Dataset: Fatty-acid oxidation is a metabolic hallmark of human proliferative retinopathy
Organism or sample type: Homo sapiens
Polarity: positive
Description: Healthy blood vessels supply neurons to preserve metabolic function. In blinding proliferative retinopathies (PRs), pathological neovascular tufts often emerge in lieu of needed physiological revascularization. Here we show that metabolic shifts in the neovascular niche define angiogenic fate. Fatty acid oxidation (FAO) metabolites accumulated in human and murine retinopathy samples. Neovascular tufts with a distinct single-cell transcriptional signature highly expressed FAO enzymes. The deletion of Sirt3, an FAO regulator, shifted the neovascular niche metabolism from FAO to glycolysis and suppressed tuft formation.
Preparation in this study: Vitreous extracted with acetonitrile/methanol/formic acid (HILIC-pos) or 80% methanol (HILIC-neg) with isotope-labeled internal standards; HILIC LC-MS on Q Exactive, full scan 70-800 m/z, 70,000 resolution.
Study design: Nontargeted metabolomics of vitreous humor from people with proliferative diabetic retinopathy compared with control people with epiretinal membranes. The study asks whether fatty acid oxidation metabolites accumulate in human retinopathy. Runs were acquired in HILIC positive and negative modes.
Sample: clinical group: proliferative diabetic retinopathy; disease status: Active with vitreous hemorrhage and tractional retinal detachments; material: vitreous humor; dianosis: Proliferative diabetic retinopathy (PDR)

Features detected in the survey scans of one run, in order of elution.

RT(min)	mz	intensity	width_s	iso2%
1.61	742.619	1.2e5	4	-
1.61	123.080	1.1e5	4	-
1.61	756.634	1.1e5	5	-
1.62	684.203	6.7e5	4	39
1.62	515.413	4.8e5	5	-
1.62	564.429	4.0e5	4	-
1.62	532.439	2.7e5	5	-
1.62	696.577	2.3e5	5	-
1.62	572.488	1.6e5	5	-
1.62	728.603	1.5e5	5	-
1.62	269.226	1.4e5	5	-
1.62	399.325	1.1e5	14	-
1.63	610.184	1.8e6	4	27
1.63	204.087	4.9e5	5	-
1.63	544.457	4.1e5	5	-
1.63	684.577	3.8e5	5	-
1.63	186.076	3.5e5	4	-
1.63	244.079	2.1e5	4	-
1.63	714.588	1.9e5	4	-
1.63	740.640	1.5e5	6	-
1.64	702.213	7.8e5	3	34
1.64	516.426	7.5e5	5	-
1.64	670.561	4.0e5	5	-
1.64	73.715	3.2e5	3	-
1.64	680.480	2.9e5	5	-
1.64	656.546	2.4e5	5	-
1.64	708.511	2.2e5	4	-
1.64	686.556	1.7e5	5	-
1.64	727.627	1.5e5	5	-
1.64	636.556	1.5e5	5	-
1.64	496.421	1.3e5	3	-
1.64	638.572	1.2e5	5	-
1.64	341.305	1.2e5	10	-
1.64	579.535	1.1e5	7	-
1.64	73.827	1.1e5	3	-
1.65	628.194	1.0e6	3	30
1.65	539.161	7.5e5	3	-
1.65	638.336	5.3e5	4	-
1.65	488.394	4.5e5	6	-
1.65	519.139	2.6e5	5	-
1.65	551.503	2.6e5	8	-
1.65	642.530	2.1e5	4	-
1.65	700.572	2.0e5	5	-
1.65	537.487	2.0e5	6	-
1.65	509.456	1.4e5	9	-
1.65	495.440	1.3e5	9	-
1.65	666.368	1.2e5	4	-
1.65	447.346	6.3e5	5	-
1.65	659.287	3.1e5	5	-
1.65	523.472	2.6e5	8	-
1.65	462.146	1.7e5	5	-
1.65	468.389	1.5e5	3	-
1.65	684.541	1.1e5	5	-
1.66	419.315	9.7e5	5	-
1.66	123.079	6.9e5	6	-
1.66	372.100	5.7e5	5	-
1.66	554.176	4.2e5	4	25
1.66	355.070	4.2e5	6	17
1.66	373.098	4.1e5	5	-
1.66	682.363	3.7e5	4	-
1.66	433.331	2.1e5	5	-
1.66	656.509	1.6e5	7	-
1.66	429.088	1.5e5	6	-
1.66	224.063	1.4e5	5	-
1.66	382.343	1.2e5	3	-
1.67	70.810	5.5e5	4	-
1.67	72.702	2.6e5	3	-
1.67	409.183	2.5e5	4	-
1.67	70.810	2.2e5	4	-
1.67	70.922	1.5e5	3	-
1.68	279.159	1.6e6	3	-
1.68	223.063	9.5e5	6	-
1.68	445.120	8.6e5	6	23
1.68	371.315	5.0e5	5	-
1.68	71.086	4.4e5	4	-
1.68	474.379	2.5e5	7	-
1.68	113.132	2.3e5	5	-
1.68	81.045	1.9e5	5	-
1.68	377.268	1.8e5	6	-
1.68	99.117	1.8e5	6	-
1.68	437.399	1.5e5	8	-
1.68	336.326	1.2e5	9	-
1.68	581.242	1.2e5	3	-
1.69	531.274	5.9e5	4	-
1.69	297.082	4.8e5	5	-
1.69	463.130	2.2e5	3	-
1.69	431.178	1.9e5	4	-
1.69	561.487	1.8e5	4	-
1.69	600.446	1.6e5	6	-
1.69	387.347	1.4e5	3	-
1.69	393.206	1.3e5	4	-
1.70	377.229	8.8e5	4	-
1.70	190.071	2.6e5	4	-
1.70	409.201	2.1e5	4	-
1.70	502.410	1.7e5	6	-
1.70	286.253	1.2e5	4	-
1.70	437.435	1.1e5	5	-
1.70	459.265	1.1e5	3	-
1.71	313.273	5.7e5	6	-
1.71	403.232	5.1e5	4	-
1.71	329.159	2.8e5	4	-
1.71	247.133	2.7e5	5	-
1.71	315.253	2.3e5	4	-
1.71	575.467	2.2e5	4	-
1.71	395.388	2.1e5	5	-
1.71	619.491	2.1e5	4	-
1.71	411.383	2.1e5	7	-
1.71	490.308	2.0e5	3	-
1.71	423.383	2.0e5	6	-
1.71	579.498	1.8e5	5	-
1.71	403.305	1.7e5	5	-
1.71	586.431	1.6e5	5	-
1.71	481.425	1.5e5	5	-
1.71	495.263	1.5e5	2	-
1.71	518.339	1.4e5	3	-
1.71	465.430	1.4e5	6	-
1.72	281.247	1.7e6	6	-
1.72	279.232	1.1e6	8	-
1.72	420.332	1.1e6	5	-
1.72	82.052	7.4e5	4	-
1.72	577.482	4.0e5	4	-
1.72	467.373	3.2e5	7	-
1.72	495.404	2.0e5	5	-
1.72	519.404	2.0e5	7	-
1.72	361.222	2.0e5	5	-
1.72	493.388	1.9e5	7	-
1.72	405.372	1.9e5	4	-
1.72	617.475	1.7e5	4	-
1.72	584.252	1.7e5	4	-
1.72	559.472	1.6e5	5	-
1.72	325.310	1.6e5	4	-
1.72	393.336	1.4e5	6	-
1.72	397.367	1.4e5	6	-
1.72	389.268	1.3e5	4	-
1.72	425.398	1.2e5	6	-
1.72	453.393	1.1e5	7	-
1.72	171.138	1.1e6	6	-
1.72	263.237	6.7e5	7	-
1.72	287.221	5.2e5	4	-
1.72	469.388	5.2e5	4	-
1.72	304.248	5.0e5	4	-
1.72	788.287	4.0e5	4	-
1.72	462.209	3.2e5	4	-
1.72	353.341	3.1e5	5	-
1.72	453.357	2.5e5	13	-
1.72	381.336	2.5e5	6	-
1.72	409.367	2.5e5	7	-
1.72	572.415	2.4e5	7	-
1.72	439.341	2.1e5	13	-
1.72	439.378	1.9e5	5	-
1.72	460.363	1.9e5	6	-
1.72	449.362	1.9e5	7	-
1.72	465.357	1.9e5	7	-
1.72	595.493	1.9e5	4	-
1.72	253.252	1.7e5	6	-
1.72	407.352	1.6e5	7	-
1.72	433.367	1.6e5	5	-
1.72	604.405	1.6e5	5	-
1.72	245.226	1.6e5	6	-
1.72	421.367	1.6e5	6	-
1.72	477.393	1.5e5	6	-
1.72	435.346	1.5e5	7	-
1.72	383.352	1.4e5	5	-
1.72	423.346	1.4e5	5	-
1.72	391.357	1.4e5	5	-
1.72	558.400	1.4e5	7	-
1.72	446.347	1.4e5	8	-
1.72	505.425	1.2e5	5	-
1.72	407.315	1.2e5	5	-
1.72	616.441	1.2e5	4	-
1.73	395.206	1.5e6	6	-
1.73	299.258	1.4e6	5	-
1.73	251.047	1.1e6	4	-
1.73	556.275	9.9e5	4	-
1.73	313.143	6.0e5	4	-
1.73	225.112	5.3e5	13	-
1.73	668.255	5.1e5	5	-
1.73	91.054	3.1e5	4	-
1.73	121.028	2.6e5	5	-
1.73	451.378	2.3e5	6	-
1.73	317.115	1.9e5	3	-
1.73	309.278	1.9e5	9	-
1.73	512.285	1.8e5	4	-
1.73	523.436	1.7e5	7	-
1.73	259.190	1.6e5	7	-
1.73	491.371	1.6e5	5	-
1.73	588.410	1.5e5	5	-
1.73	431.351	1.5e5	4	-
1.73	283.175	1.3e5	87	-
1.73	483.368	1.2e5	5	-
1.74	190.050	1.3e6	4	-
1.74	223.096	1.2e6	4	-
1.74	489.211	7.8e5	5	-
1.74	467.227	7.7e5	4	-
1.74	283.263	4.4e5	6	-
1.74	521.420	4.3e5	6	-
1.74	301.141	3.8e5	3	-
1.74	285.242	2.8e5	7	-
1.74	293.175	2.5e5	9	-
1.74	546.233	2.5e5	5	-
1.74	369.125	2.1e5	3	-
1.74	337.143	2.0e5	4	-
1.74	425.362	1.6e5	6	-
1.74	295.263	1.6e5	6	-
1.74	511.194	1.6e5	3	-
1.74	143.070	1.4e5	6	-
1.74	539.430	1.2e5	3	-
1.74	414.357	1.2e5	3	-
1.74	149.230	1.2e5	3	-
1.74	267.268	1.2e5	5	-
1.75	311.294	7.7e5	4	-
1.75	343.154	4.9e5	4	-
1.75	289.237	3.9e5	4	-
1.75	353.138	3.6e5	4	-
1.75	297.279	3.4e5	5	-
1.75	475.297	2.9e5	4	-
1.75	294.206	2.3e5	3	-
1.75	277.180	2.0e5	10	-
1.75	233.190	1.7e5	15	-
1.75	596.233	1.7e5	3	-
1.75	409.331	1.6e5	4	-
1.75	323.294	1.5e5	4	-
1.75	562.322	1.4e5	4	-
1.75	353.305	1.2e5	4	-
1.76	321.166	1.3e6	4	-
1.76	116.053	1.1e6	7	-
1.76	327.078	6.4e5	4	-
1.76	378.212	5.1e5	7	-
1.76	207.174	5.0e5	11	-
1.76	253.216	4.1e5	8	-
1.76	156.138	3.0e5	6	-
1.76	397.331	2.2e5	6	-
1.76	307.263	2.1e5	7	-
1.76	265.252	1.8e5	7	-
1.76	505.183	1.8e5	4	-
1.76	321.279	1.7e5	6	-
1.76	88.021	1.7e5	5	-
1.76	351.289	1.7e5	5	-
1.76	518.259	1.6e5	3	-
1.76	291.268	1.6e5	4	-
1.76	285.221	1.5e5	5	-
1.76	544.384	1.4e5	7	-
1.76	125.132	1.1e5	7	-
1.77	269.247	1.2e6	4	-
1.77	446.238	6.1e5	5	-
1.77	504.280	5.0e5	5	-
1.77	255.232	4.1e5	6	-
1.77	273.185	4.0e5	5	-
1.77	287.237	3.8e5	6	-
1.77	339.289	3.0e5	6	-
1.77	397.295	2.5e5	8	-
1.77	553.390	2.3e5	3	-
1.77	278.130	1.7e5	6	-
1.77	528.223	1.6e5	3	-
1.77	97.101	1.5e5	14	-
1.77	381.300	1.5e5	5	-
1.77	314.269	1.5e5	3	-
1.77	503.409	1.3e5	5	-
1.77	344.279	1.1e5	3	-
1.78	442.171	1.3e6	4	-
1.78	293.117	1.0e6	7	-
1.78	578.259	8.4e5	4	-
1.78	149.060	5.7e5	5	-
1.78	281.102	5.3e5	7	-
1.78	734.276	4.2e5	4	-
1.78	267.232	2.9e5	10	-
1.78	337.273	2.7e5	8	-
1.78	425.144	2.3e5	4	-
1.78	307.227	2.1e5	9	-
1.78	441.321	2.1e5	6	-
1.78	327.253	2.1e5	10	-
1.78	174.128	2.0e5	3	-
1.78	237.221	1.7e5	7	-
1.78	325.273	1.7e5	5	-
1.78	395.315	1.7e5	5	-
1.78	365.305	1.7e5	6	-
1.78	363.325	1.2e5	5	-
1.78	206.154	9.6e5	4	-
1.78	355.284	4.0e5	4	-
1.78	362.217	4.0e5	9	-
1.78	502.264	4.0e5	7	-
1.78	105.033	3.0e5	6	-
1.78	265.143	2.6e5	13	-
1.78	271.227	2.6e5	5	-
1.78	411.310	2.4e5	8	-
1.78	341.268	2.4e5	8	-
1.78	293.247	2.3e5	8	-
1.78	235.205	2.3e5	12	-
1.78	358.295	2.2e5	7	-
1.78	383.279	2.2e5	7	-
1.78	269.190	1.9e5	6	-
1.78	177.164	1.8e5	13	-
1.78	686.265	1.7e5	3	-
1.78	379.320	1.6e5	7	-
1.78	205.195	1.6e5	8	-
1.78	225.221	1.5e5	5	-
1.78	572.379	1.5e5	6	-
1.78	437.326	1.5e5	4	-
1.78	331.094	1.3e5	2	-
1.78	558.363	1.1e5	3	-
1.79	123.080	1.6e6	4	-
1.79	295.227	1.4e6	5	-
1.79	163.039	1.3e6	4	-
1.79	297.242	8.7e5	8	-
1.79	167.034	6.3e5	10	-
1.79	614.244	5.8e5	4	-
1.79	277.216	5.3e5	7	-
1.79	241.216	4.6e5	6	-
1.79	430.243	4.4e5	6	-
1.79	425.326	3.6e5	14	-
1.79	151.148	3.6e5	12	-
1.79	273.221	3.5e5	9	-
1.79	251.070	3.4e5	4	-
1.79	137.132	3.4e5	13	-
1.79	165.164	2.9e5	9	-
1.79	597.217	2.7e5	4	-
1.79	203.179	2.4e5	9	-
1.79	323.258	2.3e5	7	-
1.79	291.232	2.2e5	8	-
1.79	303.232	2.1e5	9	-
1.79	353.268	2.0e5	6	-
1.79	367.284	2.0e5	6	-
1.79	321.242	2.0e5	10	-
1.79	355.248	1.9e5	5	-
1.79	225.091	1.8e5	4	-
1.79	480.353	1.8e5	3	-
1.79	183.174	1.7e5	8	-
1.79	427.305	1.6e5	3	-
1.79	251.237	1.5e5	4	-
1.79	249.221	1.5e5	5	-
1.79	588.374	1.4e5	4	-
1.79	525.196	1.4e5	2	-
1.79	379.284	1.2e5	6	-
1.80	313.237	8.4e5	6	-
1.80	285.206	6.2e5	8	-
1.80	330.264	6.1e5	5	-
1.80	317.196	5.9e5	5	-
1.80	289.216	5.8e5	6	-
1.80	357.206	4.1e5	4	-
1.80	270.279	4.1e5	4	-
1.80	315.195	3.7e5	4	-
1.80	271.205	3.3e5	5	-
1.80	305.247	2.6e5	8	-
1.80	327.122	2.6e5	5	-
1.80	182.962	2.2e5	7	-
1.80	361.237	2.1e5	7	-
1.80	177.054	1.9e5	4	-
1.80	383.242	1.9e5	13	-
1.80	223.205	1.8e5	7	-
1.80	393.300	1.6e5	5	-
1.80	436.254	1.6e5	7	-
1.80	485.238	1.4e5	4	-
1.80	233.226	1.3e5	4	-
1.80	329.232	1.2e5	2	-
1.80	354.169	1.2e5	2	-
1.81	227.200	9.5e5	5	-
1.81	251.200	4.6e5	12	-
1.81	473.251	4.4e5	6	-
1.81	194.117	3.9e5	5	-
1.81	435.201	3.7e5	4	-
1.81	239.200	3.5e5	9	-
1.81	269.211	3.3e5	9	-
1.81	492.222	2.8e5	4	-
1.81	293.211	2.5e5	10	-
1.81	339.253	2.1e5	6	-
1.81	316.212	2.1e5	8	-
1.81	299.222	2.0e5	8	-
1.81	553.186	2.0e5	5	-
1.81	189.164	1.9e5	15	-
1.81	147.080	1.9e5	7	-
1.81	269.226	1.6e5	3	-
1.81	261.185	1.4e5	3	-
1.81	503.267	1.2e5	4	-
1.82	203.091	1.4e6	4	-
1.82	157.049	1.3e6	4	-
1.82	462.202	1.1e6	4	-
1.82	267.195	1.1e6	6	-
1.82	322.180	9.7e5	4	-
1.82	341.196	6.7e5	10	-
1.82	438.158	6.5e5	4	-
1.82	180.102	6.2e5	4	-
1.82	325.136	5.3e5	4	-
1.82	225.185	3.5e5	12	-
1.82	213.185	2.9e5	6	-
1.82	283.079	2.6e5	4	-
1.82	255.113	2.3e5	3	-
1.82	283.227	2.3e5	8	-
1.82	81.033	2.2e5	3	-
1.82	484.184	2.0e5	2	-
1.82	311.258	1.8e5	9	-
1.82	490.264	1.6e5	5	-
1.82	261.221	1.5e5	6	-
1.82	301.216	1.5e5	8	-
1.82	351.253	1.5e5	5	-
1.82	335.258	1.2e5	6	-
1.83	277.128	1.6e6	4	-
1.83	219.195	1.3e6	4	-
1.83	322.122	7.4e5	4	-
1.83	457.277	4.6e5	5	-
1.83	255.195	4.4e5	6	-
